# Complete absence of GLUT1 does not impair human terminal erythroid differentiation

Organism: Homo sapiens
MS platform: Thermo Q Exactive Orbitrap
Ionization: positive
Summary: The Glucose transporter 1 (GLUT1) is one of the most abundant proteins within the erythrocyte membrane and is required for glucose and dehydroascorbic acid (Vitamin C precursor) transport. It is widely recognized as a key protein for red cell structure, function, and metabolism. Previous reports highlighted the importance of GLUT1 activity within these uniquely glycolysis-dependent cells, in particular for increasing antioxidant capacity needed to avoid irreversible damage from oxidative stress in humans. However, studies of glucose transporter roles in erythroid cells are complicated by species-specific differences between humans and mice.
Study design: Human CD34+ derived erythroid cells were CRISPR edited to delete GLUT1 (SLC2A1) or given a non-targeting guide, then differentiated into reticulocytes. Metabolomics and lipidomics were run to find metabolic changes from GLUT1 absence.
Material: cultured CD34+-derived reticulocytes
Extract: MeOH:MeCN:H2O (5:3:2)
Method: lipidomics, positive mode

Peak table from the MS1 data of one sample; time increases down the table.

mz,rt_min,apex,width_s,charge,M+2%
311.1854,1.14,1.6e4,13,-,-
151.0866,1.14,1.4e4,26,-,-
235.1696,1.16,5.7e4,8,-,-
161.0961,1.16,4.6e4,29,-,-
1176.2101,1.16,2.3e4,65,-,-
186.1489,1.16,1.9e4,59,-,-
181.0648,1.16,1.9e4,59,-,-
399.2279,1.16,1.6e4,20,-,-
165.0911,1.16,1.5e4,17,-,-
187.1442,1.16,1.4e4,14,-,-
161.0659,1.18,4.1e4,108,-,-
201.0628,1.18,3.3e4,89,-,-
166.0863,1.18,1.8e4,25,-,-
156.1496,1.18,1.7e4,33,-,-
281.1745,1.18,1.6e4,18,-,-
255.2795,1.20,5.5e4,5,-,-
246.1372,1.20,4.2e4,121,-,-
172.9757,1.20,3.6e4,85,-,-
1118.2420,1.20,2.9e4,108,-,-
419.3154,1.20,2.2e4,14,-,-
1056.2873,1.20,2.0e4,59,1,-
776.2296,1.20,1.8e4,43,-,-
209.1280,1.20,1.7e4,26,-,-
1040.2447,1.20,1.6e4,31,-,-
262.2529,1.23,1.1e5,13,1,-
254.2479,1.23,7.6e4,5,-,-
400.2219,1.23,4.6e4,10,-,-
360.2297,1.23,3.5e4,12,-,-
335.1254,1.25,1.4e5,9,1,-
351.0994,1.25,1.0e5,12,-,-
509.3265,1.25,6.8e4,7,-,-
221.1537,1.25,5.9e4,8,-,-
371.1964,1.25,2.9e4,8,-,-
448.3634,1.27,1.2e5,5,-,-
248.0652,1.27,7.1e4,52,-,-
290.2689,1.27,6.7e4,69,-,-
297.2423,1.27,4.3e4,109,-,-
366.2404,1.27,4.1e4,9,-,-
250.0607,1.27,3.0e4,46,-,-
233.0342,1.27,2.4e4,34,-,-
192.0074,1.27,2.4e4,43,-,-
191.0099,1.27,1.9e4,30,-,-
156.1021,1.27,1.9e4,39,-,-
219.0541,1.27,1.7e4,9,-,-
268.2635,1.29,1.3e5,7,-,-
385.2737,1.29,7.0e4,7,-,-
150.0268,1.29,6.8e4,8,-,-
223.0967,1.29,6.4e4,5,-,-
265.1435,1.29,5.7e4,22,-,-
231.0387,1.29,5.5e4,50,-,-
190.0121,1.29,4.7e4,47,-,-
219.2108,1.29,4.5e4,9,-,-
192.0736,1.29,3.5e4,14,-,-
210.0841,1.29,3.1e4,5,-,-
985.2346,1.29,2.9e4,91,-,-
184.1696,1.29,1.7e4,27,-,-
474.2687,1.29,1.7e4,13,-,-
226.1802,1.29,1.6e4,30,-,-
267.1720,1.31,1.3e5,7,-,-
550.2778,1.31,1.2e5,14,1,-
249.0630,1.31,3.6e4,53,-,-
274.2740,1.31,2.4e4,10,-,-
1055.2973,1.31,1.8e4,48,-,-
219.1744,1.31,1.7e4,13,-,-
632.1713,1.33,1.4e5,34,1,-
299.3058,1.33,1.0e5,4,-,-
417.2606,1.33,6.6e4,7,-,-
218.0700,1.33,3.0e4,82,-,-
704.2115,1.33,2.5e4,78,-,-
1119.2418,1.33,2.1e4,63,-,-
202.9941,1.33,2.1e4,60,-,-
782.5521,1.36,1.0e5,7,1,-
280.2636,1.36,6.1e4,10,-,-
158.0489,1.36,2.9e4,81,-,-
299.1639,1.36,2.7e4,22,-,-
507.2858,1.36,2.4e4,46,-,-
221.1236,1.36,1.9e4,13,-,-
182.0221,1.36,1.8e4,39,-,-
1057.2818,1.36,1.7e4,8,-,-
257.2112,1.36,1.3e4,10,-,-
291.2533,1.38,1.3e5,5,-,-
391.7798,1.38,1.0e5,8,-,-
313.2354,1.38,7.9e4,7,-,-
288.2534,1.38,5.1e4,57,-,-
342.3087,1.38,4.9e4,10,-,-
578.2727,1.38,4.1e4,16,-,-
201.0023,1.38,3.1e4,91,-,-
232.0366,1.38,2.3e4,42,-,-
449.3377,1.38,2.1e4,10,-,-
309.2272,1.38,1.8e4,17,-,-
555.1768,1.38,1.7e4,14,-,-
810.5547,1.40,1.3e5,5,1,-
616.1767,1.40,1.3e5,68,1,-
504.3485,1.40,3.3e4,30,2,-
265.2526,1.40,2.6e4,21,-,-
175.0011,1.40,2.2e4,52,-,-
260.0569,1.40,1.7e4,36,-,-
983.2766,1.40,1.7e4,8,-,-
242.2479,1.42,1.5e5,7,-,-
766.5311,1.42,1.4e5,5,-,-
386.3265,1.42,9.9e4,7,-,-
241.0256,1.42,4.2e4,113,-,-
846.5487,1.42,4.1e4,12,-,-
177.0435,1.42,3.9e4,111,-,-
143.1543,1.42,3.2e4,44,-,-
881.5518,1.42,2.7e4,8,-,-
159.9701,1.42,2.0e4,48,-,-
241.1224,1.42,1.8e4,17,-,-
311.1852,1.42,1.6e4,10,-,-
363.2894,1.44,1.5e5,4,-,-
722.5048,1.44,1.4e5,5,-,-
523.3418,1.44,9.3e4,7,-,-
253.2526,1.44,6.1e4,10,-,-
467.2795,1.44,5.3e4,4,-,-
567.3444,1.44,2.4e4,8,-,-
220.0279,1.44,2.3e4,59,-,-
678.4787,1.46,1.5e5,5,-,-
321.2402,1.46,1.0e5,13,-,-
494.3243,1.46,7.4e4,9,-,-
249.2049,1.46,6.3e4,59,-,-
424.2195,1.46,5.7e4,10,-,-
440.1937,1.46,4.7e4,9,-,-
337.2132,1.46,3.8e4,16,-,-
245.2265,1.46,2.8e4,21,-,-
452.2771,1.49,1.3e5,7,-,-
634.4523,1.49,1.2e5,7,-,-
281.2475,1.49,1.1e5,9,-,-
418.2112,1.49,8.1e4,8,-,-
247.2420,1.49,7.3e4,9,-,-
316.2847,1.49,6.3e4,8,-,-
263.2369,1.49,6.2e4,14,-,-
216.0278,1.49,4.3e4,111,-,-
430.2588,1.49,2.6e4,33,-,-
399.1779,1.49,1.9e4,9,-,-
142.1227,1.49,1.7e4,51,-,-
590.4262,1.51,1.3e5,5,-,-
355.3030,1.51,1.1e5,8,-,-
475.3027,1.51,1.0e5,8,-,-
272.2583,1.51,6.7e4,18,-,-
574.3164,1.51,5.9e4,17,1,-
372.1008,1.51,5.0e4,8,-,-
351.2433,1.51,4.2e4,9,-,-
638.3894,1.51,3.1e4,12,-,-
217.0257,1.51,3.0e4,69,-,-
413.2316,1.51,2.7e4,25,-,-
204.1136,1.51,2.5e4,61,-,-
258.0021,1.51,1.8e4,38,-,-
307.2630,1.51,1.8e4,10,-,-
152.1071,1.51,1.7e4,14,-,-
173.0961,1.51,1.5e4,8,-,-
341.1087,1.53,1.4e5,5,-,-
299.0617,1.53,1.3e5,5,-,-
559.3031,1.53,1.3e5,9,-,-
546.4001,1.53,1.1e5,7,-,-
642.3421,1.53,6.4e4,13,1,-
558.3793,1.53,5.0e4,17,-,-
485.2893,1.53,4.4e4,8,-,-
176.1394,1.53,3.6e4,80,-,-
153.1022,1.53,3.2e4,136,-,-
260.0806,1.53,3.1e4,96,-,-
982.2783,1.53,3.0e4,69,-,-
660.3528,1.53,2.4e4,27,-,-
264.1722,1.53,1.6e4,13,-,-
412.3418,1.55,1.5e5,4,-,-
524.2749,1.55,1.3e5,5,-,-
318.3003,1.55,3.1e4,26,-,-
267.1588,1.55,2.2e4,57,-,-
239.2006,1.55,1.8e4,10,-,-
561.3190,1.57,1.3e5,5,-,-
578.3090,1.57,8.0e4,10,1,-
688.5203,1.57,7.1e4,4,-,-
458.3473,1.57,6.3e4,9,-,-
403.2309,1.57,4.6e4,9,-,-
240.2685,1.57,4.5e4,5,-,-
178.1226,1.57,1.7e4,9,-,-
316.3210,1.60,1.5e5,10,-,-
644.4940,1.60,8.1e4,7,-,-
369.1248,1.60,4.1e4,21,-,-
404.2537,1.60,3.5e4,7,-,-
406.2717,1.60,2.7e4,9,-,-
600.4679,1.62,1.2e5,7,1,-
478.2930,1.62,1.2e5,5,-,-
466.3291,1.62,1.0e5,8,-,-
543.3084,1.62,7.2e4,8,-,-
490.3164,1.62,3.9e4,24,-,-
245.1409,1.62,3.1e4,108,-,-
704.4112,1.62,2.6e4,5,-,-
268.1039,1.62,2.2e4,70,-,-
228.1596,1.62,2.1e4,59,-,-
251.1854,1.62,1.9e4,48,-,-
556.4418,1.64,1.4e5,8,1,-
668.3765,1.64,7.1e4,8,-,-
394.2716,1.64,4.9e4,13,-,-
674.2184,1.64,3.0e4,21,-,-
209.1278,1.64,1.6e4,13,-,-
512.4158,1.66,1.5e5,9,1,-
267.1226,1.66,1.1e5,5,-,-
548.3172,1.66,8.0e4,5,-,-
556.3034,1.68,1.4e5,7,-,-
662.3656,1.68,8.6e4,8,-,-
415.3205,1.68,7.2e4,7,-,-
562.3240,1.68,5.4e4,8,-,-
608.3556,1.70,1.4e5,4,-,-
184.0731,1.70,1.0e5,5,-,-
666.3607,1.70,8.3e4,8,-,-
508.3398,1.70,5.8e4,8,-,-
408.2872,1.70,5.1e4,20,-,-
463.3166,1.70,4.9e4,26,-,-
408.3622,1.70,4.6e4,21,-,-
286.3103,1.70,3.9e4,8,-,-
682.3903,1.70,3.9e4,5,-,-
615.4872,1.70,3.8e4,8,-,-
173.1285,1.70,3.4e4,139,-,-
199.1693,1.70,3.3e4,70,-,-
746.5617,1.70,3.2e4,7,-,-
445.2916,1.70,3.1e4,17,-,-
828.5360,1.70,2.7e4,8,-,-
185.1174,1.70,2.5e4,64,-,-
265.2162,1.70,2.2e4,60,-,-
184.1696,1.70,2.1e4,20,-,-
127.1231,1.70,2.0e4,29,-,-
363.3102,1.73,7.2e4,7,-,-
380.3368,1.73,6.5e4,8,-,-
702.5363,1.73,5.1e4,8,-,-
571.4604,1.73,4.6e4,10,-,-
285.2423,1.73,4.5e4,33,-,-
405.2611,1.73,2.3e4,21,-,-
241.1223,1.73,2.2e4,12,-,-
313.2735,1.75,1.5e5,9,-,-
504.3085,1.75,9.1e4,9,1,-
708.4071,1.75,6.8e4,7,-,-
658.5096,1.75,5.9e4,12,-,-
762.4551,1.75,3.6e4,5,-,-
339.2893,1.77,1.5e5,5,-,-
544.3374,1.77,1.5e5,7,-,-
620.3921,1.77,1.1e5,10,1,-
638.3664,1.77,1.1e5,9,-,-
614.4835,1.77,9.5e4,12,-,-
692.4481,1.77,5.3e4,5,-,-
706.3921,1.77,4.6e4,8,-,-
745.4623,1.77,3.4e4,9,-,-
229.1436,1.77,2.0e4,59,-,-
570.4573,1.79,1.4e5,12,-,-
346.3315,1.79,1.4e5,4,-,-
572.3712,1.79,1.4e5,5,-,-
690.4319,1.79,1.2e5,5,-,-
634.3708,1.79,6.1e4,8,-,-
311.1040,1.79,5.5e4,9,-,-
421.2247,1.79,5.5e4,8,-,-
397.3098,1.79,2.8e4,7,-,-
170.1651,1.79,2.4e4,13,-,-
367.3358,1.81,1.3e5,8,-,-
711.4093,1.81,1.3e5,5,-,-
650.3662,1.81,1.1e5,7,-,-
720.4072,1.81,8.4e4,10,-,-
592.3613,1.81,5.4e4,8,-,-
199.0755,1.81,2.8e4,78,-,-
156.0787,1.81,2.0e4,8,-,-
508.3039,1.84,1.4e5,7,-,-
341.1087,1.84,1.1e5,4,-,-
1165.7466,1.84,1.0e5,5,1,-
664.3814,1.84,9.6e4,7,-,-
336.3259,1.84,9.4e4,7,-,-
569.3952,1.84,6.5e4,7,-,-
459.3071,1.84,3.3e4,21,-,-
503.3338,1.84,3.1e4,7,-,-
465.3328,1.84,2.2e4,12,-,-
548.3710,1.86,1.0e5,7,-,-
394.3527,1.86,8.9e4,12,-,-
409.3497,1.86,6.4e4,7,-,-
618.3764,1.86,5.7e4,12,-,-
205.1105,1.86,3.6e4,115,-,-
183.1017,1.86,3.0e4,81,-,-
417.2991,1.86,3.0e4,8,-,-
410.3740,1.88,9.4e4,5,-,-
421.2711,1.88,7.9e4,5,-,-
377.3262,1.88,5.3e4,12,-,-
352.3207,1.88,5.0e4,5,-,-
672.5255,1.88,4.7e4,7,-,-
445.9706,1.88,3.0e4,5,-,-
255.1954,1.88,2.4e4,90,-,-
223.1694,1.88,2.3e4,77,-,-
491.2935,1.90,1.1e5,5,-,-
609.3953,1.90,8.8e4,17,-,-
662.4385,1.90,8.1e4,9,-,-
667.9499,1.90,7.7e4,7,2,-
680.4130,1.90,7.3e4,5,-,-
628.4990,1.90,7.3e4,8,-,-
604.3613,1.90,5.1e4,7,-,-
498.4381,1.90,4.4e4,5,-,-
734.4611,1.90,3.6e4,9,-,-
494.3605,1.92,1.1e5,5,-,-
584.4727,1.92,1.0e5,8,1,-
420.3319,1.92,1.0e5,9,-,-
692.4121,1.92,8.0e4,9,-,-
606.3766,1.92,8.0e4,9,-,-
775.4985,1.92,7.6e4,5,-,-
506.3246,1.92,6.5e4,5,-,-
536.3715,1.92,5.3e4,6,-,-
171.1379,1.92,4.7e4,34,-,-
730.4658,1.92,4.6e4,9,-,-
461.3587,1.92,4.3e4,9,-,-
760.4386,1.92,3.6e4,7,-,-
894.5328,1.92,3.2e4,7,-,-
540.4468,1.94,1.4e5,9,1,-
399.3256,1.94,1.2e5,6,-,-
297.2788,1.94,2.9e4,9,-,-
283.1750,1.94,2.4e4,48,-,-
267.1593,1.94,2.2e4,9,-,-
237.2213,1.94,2.1e4,34,-,-
778.5580,1.97,1.2e5,5,-,-
634.4450,1.97,9.2e4,6,-,-
417.3358,1.97,9.1e4,13,-,-
630.3760,1.97,3.4e4,8,-,-
676.4539,1.99,1.4e5,9,1,-
506.3607,1.99,1.3e5,10,-,-
636.3883,1.99,1.0e5,5,-,-
312.3620,1.99,7.9e4,8,-,-
636.4588,1.99,6.7e4,10,-,-
676.4172,1.99,4.4e4,21,-,-
632.3920,1.99,3.8e4,14,-,-
590.3817,2.01,1.4e5,8,1,-
592.3970,2.01,1.4e5,8,-,-
672.4194,2.01,7.5e4,12,-,-
311.2943,2.01,7.1e4,39,-,-
353.3410,2.01,6.6e4,9,-,-
501.3326,2.01,6.0e4,5,-,-
678.3980,2.01,5.6e4,10,-,-
794.5537,2.01,5.3e4,8,-,-
892.5164,2.01,5.0e4,9,-,-
804.5376,2.01,4.8e4,16,-,-
295.2265,2.01,4.1e4,16,-,-
981.2780,2.01,3.8e4,138,-,-
493.3630,2.01,3.6e4,14,-,-
167.1066,2.01,3.6e4,117,-,-
158.1176,2.01,2.9e4,116,-,-
371.3153,2.01,2.7e4,13,-,-
630.1932,2.01,2.6e4,16,-,-
876.5219,2.03,1.5e5,8,1,-
848.5625,2.03,1.3e5,8,1,-
408.3683,2.03,9.6e4,8,-,-
878.5374,2.03,8.7e4,10,1,-
806.5155,2.03,7.8e4,13,-,-
874.5063,2.03,5.1e4,6,-,-
820.4967,2.03,4.2e4,10,-,-
474.2684,2.03,3.0e4,31,-,-
219.1744,2.05,1.1e5,6,-,-
846.5486,2.05,8.4e4,10,1,-
804.5021,2.05,6.9e4,19,-,-
319.2994,2.05,6.6e4,5,-,-
718.4648,2.05,6.1e4,10,-,-
391.3409,2.05,5.8e4,5,-,-
1117.2432,2.05,4.5e4,99,-,-
660.4227,2.05,4.2e4,23,-,-
646.4074,2.05,3.6e4,23,-,-
702.4691,2.05,3.3e4,17,-,-
228.1594,2.05,2.7e4,30,-,-
413.3254,2.07,1.3e5,5,-,-
376.3185,2.07,1.3e5,6,-,-
732.4839,2.07,9.7e4,9,-,-
385.3786,2.07,7.1e4,5,-,-
610.4072,2.07,5.1e4,10,-,-
658.4071,2.07,4.2e4,13,-,-
212.2008,2.07,3.7e4,5,-,-
263.1595,2.07,3.3e4,72,-,-
355.0699,2.09,1.4e5,5,-,-
423.2142,2.09,7.7e4,10,-,-
900.5942,2.09,3.9e4,13,-,-
335.1253,2.09,3.1e4,13,-,-
822.5848,2.12,1.4e5,5,1,-
622.3713,2.12,6.0e4,12,-,-
648.4230,2.12,5.6e4,23,-,-
349.2373,2.12,5.5e4,7,-,-
717.5536,2.14,7.7e4,5,-,-
176.1394,2.14,2.3e4,17,-,-
715.5381,2.16,1.4e5,9,1,-
580.3976,2.16,9.1e4,5,-,-
890.5745,2.16,4.2e4,21,-,-
457.2902,2.16,3.2e4,8,-,-
265.2526,2.16,3.0e4,19,-,-
848.5262,2.16,2.8e4,8,-,-
139.0754,2.16,2.3e4,18,-,-
181.1699,2.16,1.9e4,8,-,-
892.5902,2.18,7.8e4,11,1,-
920.6216,2.18,3.1e4,5,-,-
788.5064,2.20,1.3e5,12,-,-
445.1201,2.20,7.2e4,9,-,-
790.5215,2.20,5.2e4,13,-,-
913.5775,2.20,4.8e4,7,-,-
539.4785,2.20,4.6e4,5,-,-
704.4858,2.20,4.5e4,5,-,-
888.5589,2.20,4.1e4,21,-,-
786.5276,2.23,8.8e4,8,1,-
844.5674,2.23,7.8e4,10,1,-
776.5422,2.23,6.8e4,12,1,-
459.2677,2.23,6.0e4,7,-,-
517.3179,2.23,4.8e4,5,-,-
234.0522,2.23,3.7e4,12,-,-
984.2327,2.23,2.4e4,9,-,-
267.1593,2.23,2.3e4,13,-,-
